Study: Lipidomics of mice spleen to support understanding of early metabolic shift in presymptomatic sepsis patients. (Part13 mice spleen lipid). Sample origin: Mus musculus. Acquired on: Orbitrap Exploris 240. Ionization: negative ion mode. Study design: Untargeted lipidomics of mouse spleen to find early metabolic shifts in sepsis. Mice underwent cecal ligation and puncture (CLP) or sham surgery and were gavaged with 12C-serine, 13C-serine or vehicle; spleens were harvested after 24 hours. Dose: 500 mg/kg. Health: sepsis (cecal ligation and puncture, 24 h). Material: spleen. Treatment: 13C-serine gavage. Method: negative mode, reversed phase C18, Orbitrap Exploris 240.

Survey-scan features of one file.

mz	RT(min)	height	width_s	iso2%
225.025	0.64	3.2e5	5	-
241.039	0.64	1.9e5	5	-
297.022	0.64	1.8e5	4	-
296.987	0.64	1.4e5	5	-
357.967	0.64	1.3e5	4	-
352.934	0.64	1.3e5	5	-
291.885	0.64	1.2e5	5	-
309.963	0.65	7.2e5	5	11
282.010	0.65	7.1e5	5	-
384.000	0.65	6.2e5	3	9
459.998	0.65	5.7e5	4	22
228.960	0.65	5.7e5	6	67
301.931	0.65	5.2e5	5	-
283.006	0.65	5.0e5	5	-
385.961	0.65	4.6e5	5	13
325.017	0.65	2.6e5	4	-
219.060	0.65	1.9e5	5	-
253.015	0.65	1.7e5	5	-
507.043	0.65	1.4e5	4	-
431.045	0.65	1.4e5	4	-
255.945	0.65	1.3e5	5	-
361.917	0.65	1.2e5	5	-
521.981	0.65	1.2e5	3	-
365.903	0.66	6.0e5	5	82
224.027	0.66	5.1e5	4	-
355.047	0.66	1.7e5	3	-
319.080	0.66	1.7e5	5	-
254.937	0.66	1.4e5	5	-
349.916	0.66	1.3e5	5	-
456.862	0.66	1.1e5	10	-
373.935	0.66	1.1e5	5	-
289.906	0.67	5.7e5	5	69
327.015	0.67	1.4e5	5	-
369.897	0.67	1.2e5	5	-
610.015	0.68	1.8e5	3	33
215.868	0.70	1.8e5	6	-
219.845	0.71	3.8e5	5	-
207.837	0.71	1.9e5	4	-
205.840	0.71	1.8e5	4	-
401.950	0.71	1.7e5	3	-
321.059	0.71	1.7e5	3	-
407.940	0.71	1.6e5	3	-
439.922	0.72	2.8e5	3	-
441.920	0.72	2.0e5	7	-
426.952	0.72	1.9e5	3	-
684.034	0.72	1.2e5	2	-
323.969	0.73	5.5e5	4	-
267.002	0.73	2.1e5	4	-
304.958	0.73	1.9e5	5	-
298.047	0.74	7.9e5	3	-
381.987	0.74	5.9e5	6	-
299.043	0.74	4.9e5	3	-
315.058	0.74	3.9e5	4	-
374.245	0.74	3.6e5	3	-
209.155	0.74	3.3e5	3	-
351.034	0.74	3.1e5	3	-
424.936	0.74	3.0e5	5	-
420.250	0.74	3.0e5	4	-
325.967	0.74	2.7e5	3	-
253.144	0.74	2.6e5	3	-
248.900	0.74	2.3e5	8	-
269.131	0.74	2.2e5	5	-
476.011	0.74	2.1e5	5	-
210.884	0.74	1.3e5	5	-
418.894	0.74	1.1e5	14	-
203.087	0.75	8.6e5	6	-
574.038	0.75	6.6e5	3	83
538.061	0.75	4.0e5	4	70
339.074	0.75	2.6e5	3	-
227.004	0.75	2.5e5	3	-
373.045	0.75	2.2e5	3	-
381.950	0.75	2.2e5	4	-
382.949	0.75	2.0e5	3	-
400.944	0.75	1.9e5	4	-
404.150	0.75	1.9e5	4	-
399.945	0.75	1.8e5	3	-
529.166	0.75	1.7e5	3	-
427.989	0.75	1.6e5	5	-
294.885	0.75	1.6e5	46	-
398.943	0.75	1.6e5	7	-
632.816	0.75	1.5e5	11	-
378.858	0.75	1.4e5	7	-
433.964	0.76	8.7e5	5	-
405.011	0.76	8.7e5	5	16
321.982	0.76	8.3e5	5	-
399.035	0.76	6.9e5	6	-
240.059	0.76	6.8e5	5	-
241.056	0.76	4.2e5	5	-
339.056	0.76	4.1e5	5	-
338.984	0.76	3.3e5	5	-
226.007	0.76	3.2e5	3	-
487.112	0.76	3.2e5	3	-
203.074	0.76	2.5e5	6	-
502.859	0.76	2.4e5	18	-
398.037	0.76	2.3e5	5	-
201.071	0.76	2.1e5	5	-
330.953	0.76	1.7e5	5	-
456.991	0.76	1.6e5	5	-
380.949	0.76	1.4e5	3	-
387.958	0.76	1.3e5	4	-
